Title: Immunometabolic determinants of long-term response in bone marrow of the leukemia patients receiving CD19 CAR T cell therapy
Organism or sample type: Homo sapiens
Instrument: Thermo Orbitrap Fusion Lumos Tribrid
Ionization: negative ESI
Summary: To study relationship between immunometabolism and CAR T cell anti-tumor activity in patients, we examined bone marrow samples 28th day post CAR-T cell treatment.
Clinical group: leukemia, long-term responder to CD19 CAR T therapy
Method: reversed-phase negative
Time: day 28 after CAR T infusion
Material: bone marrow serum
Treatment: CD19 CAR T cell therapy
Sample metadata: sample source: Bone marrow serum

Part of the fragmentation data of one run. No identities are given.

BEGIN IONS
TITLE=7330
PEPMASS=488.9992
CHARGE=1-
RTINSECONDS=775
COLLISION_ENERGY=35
68.9953 15
80.9648 14
92.9952 20
112.9851 19
120.9902 11
146.9871 12
158.9871 11
170.9869 12
178.9931 13
192.9889 16
204.9889 23
216.9889 19
228.9893 18
242.9857 17
248.9960 12
252.9894 12
266.9860 16
278.9857 21
283.1097 100
298.9927 11
316.9834 15
364.9838 11
END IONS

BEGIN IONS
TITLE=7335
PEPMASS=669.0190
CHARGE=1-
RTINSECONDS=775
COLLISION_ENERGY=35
92.9952 50
94.9945 39
108.9901 54
112.9850 68
170.9870 40
204.9884 55
216.9892 41
224.9962 40
248.9955 51
266.9860 39
272.9959 43
302.9859 43
326.9864 45
340.9828 52
348.9890 40
356.9953 40
364.9809 47
380.9960 41
395.9803 69
414.9790 65
464.9757 100
484.9820 54
END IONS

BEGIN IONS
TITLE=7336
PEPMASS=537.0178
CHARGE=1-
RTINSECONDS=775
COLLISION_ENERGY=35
68.9953 20
92.9952 29
108.9900 19
112.9850 100
146.9869 19
170.9868 23
192.9889 20
204.9889 25
216.9887 19
228.9895 19
242.9860 22
248.9952 18
266.9858 28
269.0017 17
278.9863 17
302.9855 21
304.9832 18
316.9825 20
352.9819 90
372.9879 62
392.9944 43
413.0000 18
END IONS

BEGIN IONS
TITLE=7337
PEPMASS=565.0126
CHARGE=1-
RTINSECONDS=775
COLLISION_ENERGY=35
92.9952 34
108.9900 31
112.9850 48
170.9868 35
204.9886 40
216.9888 35
228.9884 33
248.9945 32
264.9884 44
266.9850 36
278.9850 36
302.9857 37
314.9851 71
320.9954 40
330.9794 30
334.9916 38
341.0009 60
352.9818 97
354.9981 31
380.9763 100
400.9830 61
420.9893 56
END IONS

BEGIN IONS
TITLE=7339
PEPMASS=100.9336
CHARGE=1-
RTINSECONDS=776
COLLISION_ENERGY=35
83.9303 66
100.9330 100
END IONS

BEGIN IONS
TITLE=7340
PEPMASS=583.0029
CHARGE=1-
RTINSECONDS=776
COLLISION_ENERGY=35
92.9952 28
112.9850 41
146.9870 30
240.9893 32
252.9896 29
266.9857 26
286.9931 28
290.9852 33
302.9856 58
314.9868 27
322.9915 30
338.9848 53
340.9826 36
352.9818 100
358.9907 75
372.9883 31
378.9970 53
390.9793 36
399.0042 39
418.9742 45
419.0108 31
438.9799 35
END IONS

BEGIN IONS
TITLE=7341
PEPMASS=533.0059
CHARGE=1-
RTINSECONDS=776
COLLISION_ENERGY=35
96.9595 39
102.9329 66
112.9849 75
146.9227 50
192.9886 33
204.9886 38
214.9926 34
216.9887 44
228.9886 48
248.9954 38
266.9852 51
272.9949 40
278.9854 34
302.9853 94
308.9949 47
322.9919 50
329.0009 54
340.9817 92
349.0067 44
368.9767 100
388.9821 44
408.9891 38
END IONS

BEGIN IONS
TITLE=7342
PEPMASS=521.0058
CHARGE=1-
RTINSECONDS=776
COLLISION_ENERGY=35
68.9953 5
92.9952 7
112.9850 100
170.9867 8
178.9926 5
180.9724 12
204.9885 6
224.9954 5
228.9893 6
240.9891 5
242.9857 6
248.9595 16
248.9958 5
264.9889 5
266.9854 6
278.9844 5
290.9856 13
292.9838 5
310.9921 5
328.9827 6
356.9768 9
376.9825 6
END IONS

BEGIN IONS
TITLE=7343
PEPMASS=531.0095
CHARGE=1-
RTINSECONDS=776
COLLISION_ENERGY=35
68.9954 36
108.9901 36
112.9850 83
154.9922 36
170.9869 38
182.9870 36
204.9893 34
216.9886 37
222.9982 36
252.9891 36
266.9856 42
268.9829 35
272.9947 54
286.9926 42
290.9851 56
300.9896 44
302.9855 91
318.9802 64
322.9917 100
326.9851 39
340.9814 39
342.9981 64
END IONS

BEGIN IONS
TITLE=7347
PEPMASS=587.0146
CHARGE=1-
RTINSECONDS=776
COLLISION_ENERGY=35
68.9953 32
108.9902 18
112.9849 41
170.9868 23
192.9893 19
242.9860 19
264.9902 18
278.9849 20
304.9838 20
306.9995 23
314.9859 20
318.9999 25
326.9857 22
328.9819 20
330.9807 19
339.0051 18
352.9822 30
372.9879 26
374.9864 18
402.9788 100
422.9854 65
442.9896 26
END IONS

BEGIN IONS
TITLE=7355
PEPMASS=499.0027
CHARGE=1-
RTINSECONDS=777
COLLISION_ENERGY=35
68.9953 28
92.9955 23
108.9902 22
112.9849 64
146.9868 29
170.9866 28
182.9868 24
216.9889 26
220.9835 23
222.9990 26
240.9889 38
246.9987 30
268.9829 27
278.9857 31
288.9899 25
290.9852 100
306.9801 34
310.9917 57
314.9862 34
326.9871 23
330.9981 27
334.9922 25
END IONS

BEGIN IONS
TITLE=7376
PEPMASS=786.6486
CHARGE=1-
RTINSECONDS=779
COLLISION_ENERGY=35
102.9330 43
103.9308 25
146.9227 38
147.9205 94
149.9361 66
162.8838 21
164.8793 20
177.8609 28
192.9280 19
193.9259 50
205.8556 19
206.8734 30
207.8713 37
208.8689 33
251.8610 33
297.8665 36
298.8645 27
340.8582 42
341.8562 100
342.8541 76
343.8521 22
490.7849 23
END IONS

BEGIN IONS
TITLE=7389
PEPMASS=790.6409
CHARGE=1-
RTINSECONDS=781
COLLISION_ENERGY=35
102.9330 32
103.9308 33
104.9284 20
146.9227 20
147.9205 100
148.9181 18
149.9361 63
164.8792 12
179.8562 12
193.9258 46
208.8690 23
209.8667 17
251.8611 12
253.8567 11
298.8643 25
299.8626 14
341.8562 35
342.8542 65
343.8521 51
344.8516 23
345.8498 15
492.7815 11
END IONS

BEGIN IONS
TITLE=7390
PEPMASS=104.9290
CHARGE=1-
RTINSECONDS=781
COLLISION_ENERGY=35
41.0232 50
44.9978 100
65.0871 60
76.9337 77
END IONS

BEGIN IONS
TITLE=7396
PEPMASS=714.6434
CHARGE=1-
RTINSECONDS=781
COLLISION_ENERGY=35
102.9330 87
103.9308 48
104.9284 11
119.9257 18
130.9390 11
146.9227 52
147.9205 100
149.9361 49
180.8743 35
192.9279 17
193.9258 28
207.8714 11
224.8642 28
251.8607 11
253.7531 12
270.8692 45
314.8594 38
341.8563 17
342.7304 14
342.8541 22
343.8520 13
386.7198 12
END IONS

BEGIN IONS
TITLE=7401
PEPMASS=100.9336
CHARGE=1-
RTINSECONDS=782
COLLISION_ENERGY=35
83.9304 62
100.9330 100
END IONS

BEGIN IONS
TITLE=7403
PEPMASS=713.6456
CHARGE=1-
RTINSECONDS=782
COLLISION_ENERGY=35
102.9330 100
103.9308 32
130.9391 14
146.9226 46
147.9205 71
149.9361 38
177.8609 17
180.8743 33
192.9281 15
193.9259 21
224.8640 24
251.8605 14
252.7550 15
253.7527 22
270.8692 44
314.8592 35
340.7349 17
341.7324 20
341.8556 22
342.8538 14
385.7217 23
431.7277 18
END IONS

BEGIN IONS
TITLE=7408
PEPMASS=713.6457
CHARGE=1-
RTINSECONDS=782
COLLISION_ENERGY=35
102.9330 58
103.9308 50
104.9284 26
119.9257 14
146.9227 26
147.9205 100
148.9181 14
149.9361 50
180.8743 20
192.9282 8
193.9258 26
208.8692 8
224.8640 17
253.7526 9
254.7504 8
255.7486 9
270.8692 33
314.7349 8
314.8593 18
341.8561 9
342.8542 11
343.7291 8
END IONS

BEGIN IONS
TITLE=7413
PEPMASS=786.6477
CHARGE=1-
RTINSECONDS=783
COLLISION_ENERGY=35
102.9330 34
103.9308 21
146.9227 30
147.9205 79
149.9361 54
162.8838 20
177.8609 25
192.9279 15
193.9258 41
205.8557 17
206.8734 26
207.8713 32
208.8690 16
251.8610 28
279.2316 11
297.8665 37
298.8644 20
340.8581 40
341.8561 100
342.8542 45
489.7867 25
490.7849 16
END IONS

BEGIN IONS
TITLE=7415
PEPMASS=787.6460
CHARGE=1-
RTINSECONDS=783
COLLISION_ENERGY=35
102.9330 23
103.9308 32
146.9227 22
147.9205 100
149.9361 74
164.8793 16
177.8608 20
192.9281 12
193.9259 50
205.8556 17
207.8714 23
208.8690 31
224.8641 15
251.8611 22
297.8664 22
298.8644 41
340.8583 13
341.8562 79
342.8542 93
343.8524 31
490.7849 18
491.7829 15
END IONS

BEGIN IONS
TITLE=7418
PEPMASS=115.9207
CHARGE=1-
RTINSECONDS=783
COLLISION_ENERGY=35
83.9304 4
99.9252 100
115.9201 52
END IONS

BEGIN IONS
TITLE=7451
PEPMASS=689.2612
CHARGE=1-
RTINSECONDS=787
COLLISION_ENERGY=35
78.9587 14
91.9310 5
93.9466 7
102.9331 47
103.9310 48
104.9286 4
105.9466 7
119.9258 13
130.9392 5
146.9230 24
147.9208 100
149.9364 45
174.9557 16
192.9284 9
193.9263 29
224.0689 12
583.2347 7
END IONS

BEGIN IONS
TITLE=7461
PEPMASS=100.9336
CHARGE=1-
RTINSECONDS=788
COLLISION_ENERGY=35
83.9303 68
100.9330 100
END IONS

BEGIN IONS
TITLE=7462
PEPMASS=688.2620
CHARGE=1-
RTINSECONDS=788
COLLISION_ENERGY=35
78.9585 12
86.9493 5
102.9330 100
130.9390 12
146.9226 60
148.9383 10
174.9553 5
192.9279 24
END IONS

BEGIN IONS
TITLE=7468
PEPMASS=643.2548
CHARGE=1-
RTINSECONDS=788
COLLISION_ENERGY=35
78.9586 100
152.9951 8
168.0423 8
210.0526 35
224.0684 84
255.2319 23
268.9857 22
271.0011 12
317.0065 7
539.2418 12
583.2314 15
END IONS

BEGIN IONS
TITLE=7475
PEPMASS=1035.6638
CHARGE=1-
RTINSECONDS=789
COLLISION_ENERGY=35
224.0682 8
255.2316 100
480.3075 93
540.3287 25
END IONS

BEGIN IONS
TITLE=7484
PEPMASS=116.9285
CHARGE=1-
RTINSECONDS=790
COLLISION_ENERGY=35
99.9252 100
116.9279 58
END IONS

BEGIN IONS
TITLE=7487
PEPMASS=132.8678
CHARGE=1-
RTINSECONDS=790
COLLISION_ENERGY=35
83.9303 6
91.9308 5
99.9252 31
100.9330 78
115.9200 100
132.8671 33
END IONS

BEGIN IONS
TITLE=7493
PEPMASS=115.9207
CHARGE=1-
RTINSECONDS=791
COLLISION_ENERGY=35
99.9252 100
115.9201 51
END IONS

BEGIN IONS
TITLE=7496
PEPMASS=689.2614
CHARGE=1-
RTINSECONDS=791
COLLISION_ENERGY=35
78.9586 14
91.9309 7
93.9466 7
102.9331 55
103.9309 52
105.9465 7
119.9258 15
130.9391 6
146.9229 33
147.9207 100
148.9384 4
149.9363 51
192.9283 11
193.9261 30
210.0531 4
224.0688 11
583.2338 6
END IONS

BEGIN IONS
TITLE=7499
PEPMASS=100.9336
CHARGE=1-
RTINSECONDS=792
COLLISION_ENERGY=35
57.0342 6
83.9304 64
100.9330 100
END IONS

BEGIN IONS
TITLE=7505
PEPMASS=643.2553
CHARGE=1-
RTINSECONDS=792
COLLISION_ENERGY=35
78.9586 97
152.9955 5
168.0425 7
210.0531 35
224.0688 100
255.2325 26
268.9864 24
271.0020 14
317.0075 8
539.2440 16
583.2336 16
END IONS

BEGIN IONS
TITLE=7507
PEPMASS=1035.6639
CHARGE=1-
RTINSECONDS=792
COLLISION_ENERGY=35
224.0682 8
255.2315 100
480.3074 80
540.3287 20
END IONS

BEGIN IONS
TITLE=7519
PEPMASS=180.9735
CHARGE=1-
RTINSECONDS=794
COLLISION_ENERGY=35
44.9977 73
49.0035 66
68.9953 6
92.9194 6
92.9932 100
136.9829 43
END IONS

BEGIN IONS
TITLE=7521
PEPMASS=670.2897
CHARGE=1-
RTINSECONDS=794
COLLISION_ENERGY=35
118.9655 5
146.9603 50
174.9551 100
END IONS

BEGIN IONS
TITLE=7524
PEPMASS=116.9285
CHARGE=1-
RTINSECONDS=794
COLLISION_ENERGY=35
99.9252 100
116.9279 55
END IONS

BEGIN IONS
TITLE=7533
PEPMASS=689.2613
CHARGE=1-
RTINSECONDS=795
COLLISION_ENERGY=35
78.9585 17
91.9308 6
93.9465 7
102.9329 54
103.9308 48
104.9283 5
105.9465 6
119.9256 14
130.9389 7
146.9226 33
147.9204 100
149.9361 53
192.9278 12
193.9258 26
224.0684 13
255.2318 5
583.2316 5
END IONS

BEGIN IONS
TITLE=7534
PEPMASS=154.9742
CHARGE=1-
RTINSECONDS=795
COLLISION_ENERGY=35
44.9977 20
66.9941 100
110.9837 39
END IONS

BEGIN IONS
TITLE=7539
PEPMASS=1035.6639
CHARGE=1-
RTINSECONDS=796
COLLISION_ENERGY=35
224.0681 9
255.2316 100
480.3075 94
540.3287 25
END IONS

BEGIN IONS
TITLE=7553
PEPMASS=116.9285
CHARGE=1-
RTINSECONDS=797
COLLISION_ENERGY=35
73.0290 5
99.9252 100
116.9278 59
END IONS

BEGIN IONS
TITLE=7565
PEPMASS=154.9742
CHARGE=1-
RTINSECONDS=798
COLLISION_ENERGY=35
44.9977 20
66.9941 100
110.9837 44
END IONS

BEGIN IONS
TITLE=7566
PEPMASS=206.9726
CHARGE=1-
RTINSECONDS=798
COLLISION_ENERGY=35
44.9977 100
68.9953 5
73.0290 5
75.0027 99
92.9952 6
94.9926 5
116.9953 6
118.9924 90
160.9464 12
162.9821 44
END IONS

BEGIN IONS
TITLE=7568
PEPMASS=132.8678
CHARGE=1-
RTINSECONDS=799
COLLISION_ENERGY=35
44.9978 5
54.9540 4
66.9986 5
99.9252 10
100.9330 28
115.9200 39
132.8672 100
END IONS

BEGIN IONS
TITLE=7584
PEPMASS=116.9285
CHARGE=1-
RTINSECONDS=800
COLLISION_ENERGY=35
73.0290 5
99.9252 100
116.9279 53
END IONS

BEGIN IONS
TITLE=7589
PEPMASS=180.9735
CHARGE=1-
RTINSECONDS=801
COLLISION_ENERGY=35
44.9977 59
49.0035 61
90.9038 8
92.9194 34
92.9932 100
136.9828 42
END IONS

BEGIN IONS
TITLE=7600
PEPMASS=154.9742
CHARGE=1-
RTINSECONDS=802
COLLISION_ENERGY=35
44.9977 19
66.9941 100
110.9837 42
END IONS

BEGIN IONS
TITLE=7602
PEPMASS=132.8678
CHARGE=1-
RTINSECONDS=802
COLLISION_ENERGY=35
44.9325 3
44.9978 5
60.0894 3
87.0083 4
92.9954 5
99.9255 6
100.9330 12
115.9200 15
132.8671 100
END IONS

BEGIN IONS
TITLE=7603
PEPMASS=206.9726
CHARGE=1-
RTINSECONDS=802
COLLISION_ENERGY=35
44.9977 93
61.9879 4
73.0290 4
75.0027 100
92.9952 5
94.9925 7
118.9924 76
162.9821 41
END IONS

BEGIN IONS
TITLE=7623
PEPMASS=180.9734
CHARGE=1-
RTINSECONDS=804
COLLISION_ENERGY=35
44.9977 55
49.0035 62
90.9038 11
92.9194 47
92.9932 100
136.9828 42
END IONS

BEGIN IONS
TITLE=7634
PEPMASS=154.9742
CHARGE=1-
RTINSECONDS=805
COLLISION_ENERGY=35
44.9977 19
66.9941 100
110.9837 41
END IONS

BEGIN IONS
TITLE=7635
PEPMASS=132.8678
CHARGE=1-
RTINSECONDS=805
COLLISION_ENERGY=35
59.0134 4
67.9017 3
100.9331 7
115.9201 14
127.0784 3
132.8671 100
END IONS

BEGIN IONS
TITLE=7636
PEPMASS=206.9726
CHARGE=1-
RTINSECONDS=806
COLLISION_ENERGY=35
44.9977 91
61.9879 5
75.0027 100
92.9952 5
94.9925 7
118.9924 93
162.9821 43
END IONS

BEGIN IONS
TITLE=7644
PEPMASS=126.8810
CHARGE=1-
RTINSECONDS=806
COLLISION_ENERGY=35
41.9981 29
44.9977 40
51.9465 10
82.9890 100
83.0498 12
98.9837 42
103.0237 10
126.8804 30
END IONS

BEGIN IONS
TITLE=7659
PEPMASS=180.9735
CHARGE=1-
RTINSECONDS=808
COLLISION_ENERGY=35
44.9977 53
49.0035 59
90.9038 11
92.9194 51
92.9932 100
136.9829 40
END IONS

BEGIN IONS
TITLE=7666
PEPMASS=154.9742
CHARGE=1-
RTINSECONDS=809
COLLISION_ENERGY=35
44.9977 19
66.9941 100
110.9838 44
END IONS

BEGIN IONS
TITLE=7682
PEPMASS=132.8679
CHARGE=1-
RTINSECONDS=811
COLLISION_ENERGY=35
44.9978 4
87.0081 4
92.9954 5
99.9252 9
100.9330 13
115.9201 18
132.8672 100
END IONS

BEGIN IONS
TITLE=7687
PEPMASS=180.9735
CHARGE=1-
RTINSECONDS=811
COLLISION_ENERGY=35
44.9977 57
49.0035 62
90.9038 13
92.9194 55
92.9932 100
136.9091 4
136.9829 40
END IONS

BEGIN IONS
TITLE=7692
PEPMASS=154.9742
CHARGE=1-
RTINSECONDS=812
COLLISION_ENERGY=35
44.9977 18
66.9941 100
110.9837 44
END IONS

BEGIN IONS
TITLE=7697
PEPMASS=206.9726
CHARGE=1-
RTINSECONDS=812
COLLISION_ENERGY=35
44.9977 91
61.9879 8
73.0290 5
75.0027 100
94.9925 7
118.9924 84
125.8725 5
127.8696 6
162.9821 37
END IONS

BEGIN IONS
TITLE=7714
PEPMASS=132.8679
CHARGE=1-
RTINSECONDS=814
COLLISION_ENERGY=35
44.9978 6
45.9766 6
55.9904 6
87.0083 7
88.8781 6
92.9954 12
99.0581 6
99.9252 35
100.9331 75
115.9201 100
132.8672 85
END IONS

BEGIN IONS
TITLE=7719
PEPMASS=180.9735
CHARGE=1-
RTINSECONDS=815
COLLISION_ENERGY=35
44.9977 66
49.0035 69
90.9038 14
92.9194 54
92.9932 100
136.9091 5
136.9829 48
END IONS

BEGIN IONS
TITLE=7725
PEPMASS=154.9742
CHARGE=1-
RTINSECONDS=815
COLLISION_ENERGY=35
44.9977 20
66.9941 100
110.9837 43
END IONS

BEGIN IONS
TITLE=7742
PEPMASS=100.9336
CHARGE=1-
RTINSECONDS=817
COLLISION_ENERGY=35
57.0341 5
83.9304 69
100.9330 100
END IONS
